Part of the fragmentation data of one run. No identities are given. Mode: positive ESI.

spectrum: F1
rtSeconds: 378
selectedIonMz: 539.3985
peaks:
  99.115: 147
  127.150: 182
  133.086: 209
  141.160: 138
  183.174: 1000
  197.227: 208
  198.226: 214
  227.204: 163
  339.222: 136
  399.307: 282

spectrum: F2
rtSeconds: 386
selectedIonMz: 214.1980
peaks:
  114.090: 219
  128.107: 917
  129.107: 334
  142.120: 417
  156.134: 385
  167.145: 243
  168.135: 627
  184.166: 254
  196.167: 251
  214.197: 1000

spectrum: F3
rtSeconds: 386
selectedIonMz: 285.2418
peaks:
  95.082: 51
  172.144: 50
  211.202: 71
  217.193: 60
  229.204: 54
  240.234: 95
  242.286: 68
  267.164: 59
  270.259: 93
  285.239: 1000

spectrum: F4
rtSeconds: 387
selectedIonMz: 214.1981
peaks:
  101.059: 252
  113.093: 208
  114.092: 332
  128.108: 374
  142.119: 320
  156.141: 1000
  170.151: 275
  185.173: 380
  187.104: 329
  197.186: 208

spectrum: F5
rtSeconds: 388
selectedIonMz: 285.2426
peaks:
  101.057: 548
  113.131: 667
  133.102: 579
  136.122: 516
  187.170: 604
  193.191: 508
  227.209: 556
  247.122: 548
  267.226: 1000
  283.265: 579

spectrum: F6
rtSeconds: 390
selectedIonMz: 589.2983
peaks:
  89.063: 35
  249.155: 30
  277.228: 31
  311.227: 27
  469.348: 39
  470.362: 57
  509.401: 116
  510.406: 54
  587.409: 27
  589.302: 1000

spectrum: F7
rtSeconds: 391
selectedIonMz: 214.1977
peaks:
  119.048: 695
  123.123: 531
  142.127: 1000
  151.147: 461
  157.123: 492
  167.146: 586
  170.152: 398
  177.143: 375
  190.965: 453
  195.179: 492

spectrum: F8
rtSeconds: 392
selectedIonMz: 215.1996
peaks:
  89.063: 101
  95.082: 96
  101.057: 92
  109.103: 195
  114.093: 92
  131.105: 84
  179.183: 93
  181.159: 96
  195.176: 112
  215.198: 1000

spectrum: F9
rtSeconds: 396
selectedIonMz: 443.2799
peaks:
  107.071: 912
  133.085: 157
  158.106: 144
  187.030: 146
  227.205: 221
  233.147: 166
  303.288: 568
  383.248: 1000
  384.258: 166
  403.168: 152

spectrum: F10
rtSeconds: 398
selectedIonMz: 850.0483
peaks:
  319.932: 94
  369.295: 168
  427.210: 107
  449.251: 87
  471.233: 263
  675.983: 211
  751.511: 92
  807.998: 1000
  809.005: 218
  850.049: 280

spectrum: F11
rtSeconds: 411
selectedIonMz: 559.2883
peaks:
  89.058: 9
  133.087: 30
  177.112: 12
  239.089: 9
  283.170: 15
  439.339: 30
  455.341: 9
  479.392: 138
  480.396: 36
  559.289: 1000

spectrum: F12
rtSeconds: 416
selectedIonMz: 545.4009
peaks:
  263.047: 113
  319.110: 306
  320.110: 51
  375.172: 588
  376.176: 119
  431.235: 192
  432.238: 40
  487.296: 589
  488.301: 182
  545.401: 1000

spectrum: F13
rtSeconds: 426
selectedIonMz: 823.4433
peaks:
  281.252: 30
  485.233: 17
  703.495: 83
  704.505: 28
  721.524: 27
  723.515: 37
  743.546: 37
  744.566: 14
  821.504: 45
  823.444: 1000

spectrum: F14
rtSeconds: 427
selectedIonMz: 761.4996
peaks:
  95.086: 7
  282.253: 9
  339.289: 33
  419.240: 15
  485.254: 13
  507.270: 20
  677.477: 8
  678.484: 9
  759.492: 11
  761.501: 1000

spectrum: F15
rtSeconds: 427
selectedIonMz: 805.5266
peaks:
  184.073: 32
  321.254: 17
  339.288: 25
  451.274: 18
  485.254: 46
  551.322: 19
  722.513: 40
  723.503: 25
  802.578: 26
  805.528: 1000

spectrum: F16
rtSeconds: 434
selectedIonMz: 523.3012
peaks:
  327.201: 62
  383.312: 1000
  384.313: 187
  385.316: 52
  441.352: 103
  443.309: 129
  463.269: 685
  464.271: 162
  465.280: 62
  521.335: 73

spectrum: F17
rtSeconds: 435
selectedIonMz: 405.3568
peaks:
  89.058: 51
  110.069: 42
  133.086: 199
  142.174: 54
  161.108: 39
  177.111: 121
  178.114: 45
  195.124: 517
  217.098: 43
  405.352: 1000

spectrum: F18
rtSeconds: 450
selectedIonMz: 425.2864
peaks:
  87.045: 121
  123.119: 75
  159.121: 162
  191.066: 75
  198.149: 104
  311.203: 83
  324.329: 338
  423.303: 336
  423.358: 107
  425.282: 1000

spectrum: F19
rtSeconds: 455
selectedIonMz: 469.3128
peaks:
  169.101: 14
  229.210: 18
  275.198: 14
  310.283: 14
  368.353: 17
  405.346: 13
  411.313: 41
  451.379: 14
  467.331: 64
  469.313: 1000

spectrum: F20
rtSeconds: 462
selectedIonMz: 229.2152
peaks:
  89.061: 91
  95.081: 114
  97.063: 84
  103.072: 112
  145.121: 116
  183.170: 111
  201.181: 495
  219.181: 125
  219.202: 84
  229.214: 1000

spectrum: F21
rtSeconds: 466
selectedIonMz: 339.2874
peaks:
  123.116: 13
  183.139: 14
  188.997: 14
  238.181: 15
  257.221: 18
  289.251: 17
  293.249: 13
  311.243: 15
  337.102: 128
  339.285: 1000

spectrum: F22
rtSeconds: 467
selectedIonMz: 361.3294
peaks:
  89.058: 854
  107.064: 107
  113.058: 133
  133.088: 240
  151.096: 1000
  211.241: 144
  246.126: 121
  267.270: 280
  299.295: 164
  361.326: 524

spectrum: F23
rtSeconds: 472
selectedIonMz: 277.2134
peaks:
  140.109: 1000
  165.126: 757
  205.091: 757
  243.214: 228
  244.278: 186

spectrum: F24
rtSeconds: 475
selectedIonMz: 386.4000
peaks:
  139.108: 120
  170.122: 106
  221.157: 104
  325.165: 106
  338.379: 207
  339.284: 104
  350.381: 127
  353.238: 91
  368.382: 284
  386.403: 1000

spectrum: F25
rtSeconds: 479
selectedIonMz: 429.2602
peaks:
  134.109: 71
  159.112: 86
  173.127: 72
  210.154: 84
  275.275: 90
  324.330: 133
  413.342: 138
  427.340: 84
  427.384: 142
  429.259: 1000

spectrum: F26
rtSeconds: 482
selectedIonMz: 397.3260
peaks:
  95.046: 83
  123.080: 56
  140.114: 62
  209.157: 74
  266.220: 74
  281.175: 65
  296.292: 83
  379.326: 101
  395.321: 67
  397.324: 1000

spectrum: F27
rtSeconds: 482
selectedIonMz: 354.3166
peaks:
  97.065: 336
  113.079: 267
  151.031: 183
  175.150: 370
  253.296: 214
  295.285: 218
  307.259: 638
  309.166: 187
  310.314: 233
  331.302: 1000

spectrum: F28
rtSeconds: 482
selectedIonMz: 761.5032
peaks:
  184.067: 49
  197.124: 30
  259.134: 35
  477.232: 33
  643.401: 36
  689.498: 31
  703.495: 164
  704.489: 62
  759.507: 37
  761.501: 1000

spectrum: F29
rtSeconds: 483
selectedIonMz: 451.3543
peaks:
  163.152: 112
  187.143: 190
  189.166: 166
  190.169: 158
  191.176: 171
  201.161: 587
  203.176: 128
  391.335: 195
  449.323: 134
  451.351: 1000

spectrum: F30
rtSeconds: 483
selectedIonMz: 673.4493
peaks:
  242.286: 11
  311.293: 13
  337.102: 10
  389.177: 14
  407.189: 58
  615.445: 79
  616.442: 36
  670.500: 12
  671.449: 45
  673.449: 1000

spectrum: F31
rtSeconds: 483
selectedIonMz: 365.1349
peaks:
  123.080: 101
  149.020: 135
  159.113: 103
  198.166: 108
  265.096: 88
  308.197: 85
  363.213: 88
  363.245: 130
  363.282: 503
  365.140: 1000

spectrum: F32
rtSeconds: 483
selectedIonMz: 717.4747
peaks:
  132.036: 15
  403.293: 17
  451.221: 39
  501.398: 15
  655.504: 17
  659.473: 31
  660.469: 22
  661.480: 16
  715.501: 43
  717.477: 1000

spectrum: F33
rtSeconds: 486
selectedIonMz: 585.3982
peaks:
  261.130: 15
  280.260: 15
  319.134: 97
  320.135: 26
  507.425: 8
  527.393: 23
  568.494: 34
  569.497: 8
  583.419: 14
  585.398: 1000

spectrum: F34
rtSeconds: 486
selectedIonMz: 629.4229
peaks:
  87.046: 11
  183.098: 9
  250.149: 9
  305.153: 15
  363.163: 77
  551.451: 10
  571.416: 105
  572.427: 33
  627.433: 19
  629.425: 1000

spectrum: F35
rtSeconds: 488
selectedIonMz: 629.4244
peaks:
  123.083: 78
  240.247: 75
  301.171: 86
  327.072: 67
  327.171: 68
  329.159: 68
  363.165: 108
  404.312: 63
  627.448: 140
  629.426: 1000

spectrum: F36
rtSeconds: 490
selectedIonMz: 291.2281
peaks:
  111.113: 1000
  131.046: 757
  234.202: 486
  244.216: 527
  273.185: 406

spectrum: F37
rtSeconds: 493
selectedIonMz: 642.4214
peaks:
  133.085: 75
  221.138: 60
  333.195: 57
  377.215: 32
  631.436: 30
  631.923: 32
  639.945: 55
  640.409: 33
  640.447: 32
  642.423: 1000

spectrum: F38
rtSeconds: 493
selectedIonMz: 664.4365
peaks:
  117.090: 252
  221.132: 275
  225.107: 226
  337.302: 332
  437.331: 195
  661.427: 213
  661.470: 236
  661.952: 319
  662.465: 470
  664.434: 1000

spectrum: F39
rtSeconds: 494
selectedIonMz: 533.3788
peaks:
  191.140: 166
  250.109: 151
  274.175: 211
  277.137: 177
  342.219: 174
  347.254: 186
  421.293: 194
  491.328: 160
  531.364: 583
  533.378: 1000

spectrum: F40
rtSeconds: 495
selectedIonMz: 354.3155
peaks:
  95.085: 445
  96.017: 235
  122.099: 214
  125.094: 256
  153.128: 359
  191.173: 263
  313.282: 221
  327.260: 228
  331.302: 1000
  332.306: 406

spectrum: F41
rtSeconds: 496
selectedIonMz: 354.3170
peaks:
  95.087: 147
  143.070: 137
  181.156: 125
  187.097: 150
  230.144: 131
  265.103: 259
  319.347: 141
  327.287: 139
  331.303: 1000
  337.346: 129

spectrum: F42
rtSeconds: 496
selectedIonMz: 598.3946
peaks:
  99.044: 83
  113.058: 56
  117.090: 64
  123.110: 52
  183.085: 53
  301.066: 58
  341.343: 123
  430.378: 54
  595.399: 85
  598.397: 1000

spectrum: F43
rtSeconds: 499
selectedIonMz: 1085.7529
peaks:
  119.090: 36
  207.067: 33
  310.166: 32
  386.376: 27
  415.299: 27
  438.230: 38
  441.260: 26
  645.432: 30
  1083.685: 60
  1085.751: 1000

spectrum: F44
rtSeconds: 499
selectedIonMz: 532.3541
peaks:
  89.057: 350
  161.119: 327
  163.148: 381
  175.095: 354
  177.114: 386
  221.137: 632
  241.144: 336
  259.181: 309
  385.365: 323
  532.355: 1000

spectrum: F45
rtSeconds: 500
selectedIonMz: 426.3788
peaks:
  97.064: 651
  177.157: 913
  191.144: 806
  203.179: 680
  244.228: 777
  257.224: 1000
  324.322: 923
  329.288: 777
  410.345: 641
  424.328: 894

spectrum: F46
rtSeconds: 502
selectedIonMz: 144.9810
peaks:
  86.048: 54
  121.967: 624
  144.979: 1000

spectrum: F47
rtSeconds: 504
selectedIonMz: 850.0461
peaks:
  235.971: 56
  245.937: 89
  319.931: 67
  563.996: 76
  675.982: 83
  808.000: 1000
  808.990: 129
  809.056: 72
  847.582: 60
  850.052: 314

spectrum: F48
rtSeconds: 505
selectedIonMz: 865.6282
peaks:
  283.116: 17
  469.296: 30
  470.293: 25
  477.353: 22
  478.354: 18
  605.475: 19
  607.491: 17
  862.664: 20
  863.581: 27
  865.620: 1000

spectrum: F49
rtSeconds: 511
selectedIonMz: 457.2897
peaks:
  123.076: 133
  183.143: 119
  200.138: 121
  243.196: 141
  315.157: 136
  436.363: 126
  437.351: 153
  441.375: 193
  455.354: 128
  457.286: 1000

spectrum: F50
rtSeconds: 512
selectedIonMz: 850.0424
peaks:
  240.099: 54
  312.185: 54
  319.939: 57
  337.107: 72
  424.276: 54
  676.986: 60
  807.999: 1000
  808.999: 144
  810.021: 65
  850.042: 435

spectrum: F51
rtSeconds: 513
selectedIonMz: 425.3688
peaks:
  93.065: 185
  172.122: 182
  177.162: 182
  181.085: 194
  189.159: 188
  191.183: 194
  219.212: 257
  324.329: 332
  407.348: 1000
  423.322: 197

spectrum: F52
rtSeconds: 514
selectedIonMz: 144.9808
peaks:
  103.950: 112
  121.966: 938
  131.963: 109
  144.979: 1000

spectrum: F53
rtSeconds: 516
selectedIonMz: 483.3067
peaks:
  95.088: 76
  122.100: 63
  165.113: 54
  267.121: 96
  267.231: 56
  297.076: 64
  465.387: 51
  481.269: 54
  481.370: 61
  483.308: 1000

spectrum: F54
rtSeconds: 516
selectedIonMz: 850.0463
peaks:
  127.121: 109
  250.913: 130
  460.988: 90
  563.971: 107
  635.970: 97
  675.988: 102
  807.998: 1000
  808.996: 310
  847.602: 96
  850.049: 449

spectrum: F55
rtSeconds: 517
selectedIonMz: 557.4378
peaks:
  175.132: 264
  192.112: 258
  250.258: 348
  301.139: 313
  315.265: 177
  317.175: 328
  538.717: 177
  540.488: 183
  555.404: 333
  557.431: 1000

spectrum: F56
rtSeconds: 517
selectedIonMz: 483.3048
peaks:
  195.146: 55
  237.103: 62
  245.230: 56
  265.137: 46
  277.224: 47
  383.228: 76
  465.398: 46
  481.247: 55
  481.374: 140
  483.304: 1000

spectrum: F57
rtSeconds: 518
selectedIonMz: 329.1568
peaks:
  97.102: 194
  167.029: 214
  195.099: 191
  206.141: 211
  207.100: 224
  207.126: 178
  327.236: 171
  327.259: 168
  327.288: 184
  329.154: 1000

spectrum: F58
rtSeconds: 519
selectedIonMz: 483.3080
peaks:
  95.085: 135
  110.072: 196
  193.116: 171
  269.101: 168
  281.136: 173
  313.238: 168
  352.131: 175
  481.364: 164
  481.390: 187
  483.303: 1000

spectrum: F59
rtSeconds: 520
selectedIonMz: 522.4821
peaks:
  151.150: 259
  244.267: 229
  245.239: 221
  261.121: 189
  280.266: 407
  281.278: 261
  309.280: 261
  359.184: 218
  520.377: 232
  522.489: 1000

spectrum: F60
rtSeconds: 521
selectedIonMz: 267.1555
peaks:
  101.061: 1000
  193.114: 409
  209.123: 227
  210.158: 409
  231.142: 557
  233.038: 568
  249.103: 750

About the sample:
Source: Homo sapiens
Instrument: maXis
Preparation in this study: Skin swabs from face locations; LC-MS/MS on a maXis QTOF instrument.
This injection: time: day 1, 0 hours after first use; material: facial skin swab; treatment: Colgate facial cleanser
Dataset: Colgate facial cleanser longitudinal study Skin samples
